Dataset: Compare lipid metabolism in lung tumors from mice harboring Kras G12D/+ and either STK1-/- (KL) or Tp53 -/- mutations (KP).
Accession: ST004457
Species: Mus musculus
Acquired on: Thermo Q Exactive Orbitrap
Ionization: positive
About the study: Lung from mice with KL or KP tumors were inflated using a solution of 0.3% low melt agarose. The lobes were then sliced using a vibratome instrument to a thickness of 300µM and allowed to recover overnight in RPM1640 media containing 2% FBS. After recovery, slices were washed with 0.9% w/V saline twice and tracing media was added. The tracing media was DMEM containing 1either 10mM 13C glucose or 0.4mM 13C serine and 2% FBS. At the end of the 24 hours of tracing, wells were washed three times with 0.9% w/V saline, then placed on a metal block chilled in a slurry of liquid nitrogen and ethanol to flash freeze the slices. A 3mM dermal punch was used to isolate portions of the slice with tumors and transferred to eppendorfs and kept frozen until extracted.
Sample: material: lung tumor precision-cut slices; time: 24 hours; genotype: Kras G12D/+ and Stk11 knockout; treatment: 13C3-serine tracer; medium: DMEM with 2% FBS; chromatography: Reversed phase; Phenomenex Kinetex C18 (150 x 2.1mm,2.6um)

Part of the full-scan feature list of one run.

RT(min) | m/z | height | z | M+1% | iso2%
17.57 | 954.793 | 1.0e6 | - | - | -
17.58 | 883.758 | 3.1e6 | - | - | -
17.58 | 885.764 | 6.3e6 | - | - | -
17.58 | 886.822 | 1.8e6 | - | - | -
17.58 | 902.780 | 1.3e6 | - | - | -
17.58 | 865.769 | 9.0e5 | - | - | -
17.58 | 889.832 | 6.2e5 | - | - | -
17.59 | 829.769 | 2.0e6 | - | - | -
17.59 | 827.762 | 1.9e6 | - | - | -
17.59 | 933.772 | 1.1e6 | - | - | -
17.59 | 1721.466 | 6.0e5 | 1 | 112 | -
17.60 | 884.761 | 1.2e6 | - | - | -
17.60 | 840.765 | 1.2e6 | 1 | 62 | 23
17.60 | 887.770 | 1.1e6 | - | - | -
17.60 | 936.780 | 1.1e6 | - | - | -
17.60 | 976.801 | 6.8e5 | - | - | -
17.61 | 974.795 | 6.3e6 | - | - | -
17.61 | 882.754 | 5.0e6 | - | - | -
17.61 | 774.712 | 3.2e6 | 1 | 56 | -
17.61 | 859.757 | 1.3e6 | - | - | -
17.61 | 909.805 | 8.9e5 | - | - | -
17.62 | 831.776 | 2.6e6 | - | - | -
17.62 | 856.778 | 2.6e6 | - | - | -
17.62 | 830.772 | 1.8e6 | - | - | -
17.62 | 834.786 | 9.9e5 | - | - | -
17.63 | 835.789 | 1.6e6 | - | - | -
17.63 | 932.769 | 1.6e6 | - | - | -
17.64 | 900.775 | 3.7e6 | 1 | 49 | -
17.64 | 776.718 | 6.7e5 | - | - | -
17.65 | 976.735 | 7.3e6 | 1 | 65 | 23
17.65 | 973.725 | 4.5e6 | 1 | 80 | 31
17.65 | 855.775 | 4.5e6 | - | - | -
17.65 | 900.713 | 4.2e6 | - | - | -
17.65 | 853.769 | 4.2e6 | - | - | -
17.65 | 854.772 | 3.8e6 | - | - | -
17.65 | 852.765 | 3.6e6 | - | - | -
17.65 | 857.782 | 3.3e6 | 1 | 60 | 53
17.65 | 975.800 | 2.6e6 | - | - | -
17.65 | 825.694 | 2.5e6 | - | - | -
17.65 | 858.754 | 1.9e6 | - | - | -
17.65 | 833.782 | 1.9e6 | - | - | -
17.65 | 903.784 | 1.9e6 | 1 | 61 | 93
17.65 | 861.765 | 1.5e6 | 1 | 61 | -
17.65 | 887.826 | 1.2e6 | 1 | 41 | -
17.65 | 908.802 | 9.2e5 | - | - | -
17.65 | 829.708 | 1.5e6 | - | - | -
17.65 | 837.795 | 6.8e5 | - | - | -
17.66 | 1001.789 | 9.2e5 | 1 | 67 | -
17.67 | 901.716 | 1.8e6 | - | - | -
17.67 | 828.766 | 1.6e6 | - | - | -
17.67 | 855.714 | 6.4e5 | 1 | 74 | -
17.68 | 899.710 | 5.6e6 | - | - | -
17.68 | 907.798 | 1.2e6 | - | - | -
17.69 | 1202.334 | 1.8e6 | 1 | 115 | 99
17.69 | 989.699 | 1.7e6 | 1 | 64 | -
17.69 | 832.779 | 1.5e6 | - | - | -
17.70 | 852.704 | 7.5e6 | 1 | 57 | -
17.70 | 828.704 | 2.7e6 | - | - | -
17.70 | 918.694 | 1.6e6 | - | - | -
17.70 | 826.698 | 1.6e6 | 1 | 34 | -
17.71 | 664.602 | 2.1e6 | 1 | 54 | -
17.71 | 992.709 | 2.1e6 | 1 | 57 | -
17.71 | 865.668 | 1.6e6 | 1 | 61 | -
17.71 | 877.759 | 8.8e5 | 1 | 62 | -
17.71 | 868.678 | 2.0e6 | 1 | 57 | -
17.71 | 1013.802 | 1.2e6 | - | - | -
17.72 | 854.711 | 1.4e6 | - | - | -
17.72 | 812.676 | 1.1e6 | - | - | -
17.73 | 849.694 | 5.4e6 | 1 | 64 | 26
17.73 | 1010.792 | 6.9e5 | 1 | 71 | -
17.74 | 916.687 | 1.1e6 | - | - | -
17.74 | 1014.805 | 6.6e5 | 1 | 54 | -
17.75 | 919.697 | 9.4e5 | 1 | 32 | -
17.77 | 889.771 | 1.0e6 | 1 | 60 | 44
17.77 | 841.669 | 7.0e5 | 1 | 47 | 19
17.78 | 915.684 | 1.6e6 | - | - | -
17.78 | 844.681 | 5.9e5 | - | - | -
17.78 | 939.786 | 8.0e5 | - | - | -
17.86 | 760.586 | 3.3e6 | 1 | 41 | -
17.86 | 718.575 | 9.7e5 | 1 | 46 | -
17.86 | 786.602 | 9.2e5 | 1 | 48 | -
17.86 | 810.602 | 7.8e5 | 1 | 51 | -
17.88 | 813.685 | 2.6e6 | 1 | 52 | -
17.88 | 815.701 | 2.4e6 | 1 | 55 | 16
17.88 | 782.570 | 1.3e6 | - | - | -
17.88 | 811.670 | 7.9e5 | - | - | -
17.88 | 720.592 | 7.0e5 | 1 | 41 | -
17.88 | 788.618 | 6.0e5 | 1 | 41 | -
17.89 | 756.553 | 7.3e5 | 1 | 43 | -
17.89 | 678.508 | 6.3e5 | 1 | 38 | -
17.91 | 524.372 | 6.8e5 | 1 | 27 | -
17.92 | 575.504 | 6.4e5 | 1 | 41 | -
17.98 | 835.531 | 6.7e5 | - | - | -
17.99 | 762.529 | 1.9e6 | 1 | 45 | -
17.99 | 810.528 | 7.9e5 | - | - | -
17.99 | 812.545 | 6.6e6 | 1 | 52 | 18
17.99 | 790.560 | 5.4e6 | 1 | 48 | 12
17.99 | 788.545 | 2.6e6 | 1 | 50 | -
17.99 | 815.555 | 1.2e6 | 1 | 34 | 7
17.99 | 784.513 | 1.2e6 | - | - | -
18.00 | 808.514 | 6.1e5 | - | - | -
18.01 | 836.545 | 3.6e6 | 1 | 62 | -
18.01 | 834.527 | 1.2e6 | - | - | -
18.01 | 840.575 | 7.5e5 | - | - | -
18.01 | 858.527 | 6.5e5 | - | - | -
18.02 | 785.517 | 6.0e5 | - | - | -
18.04 | 839.556 | 1.5e6 | - | - | -
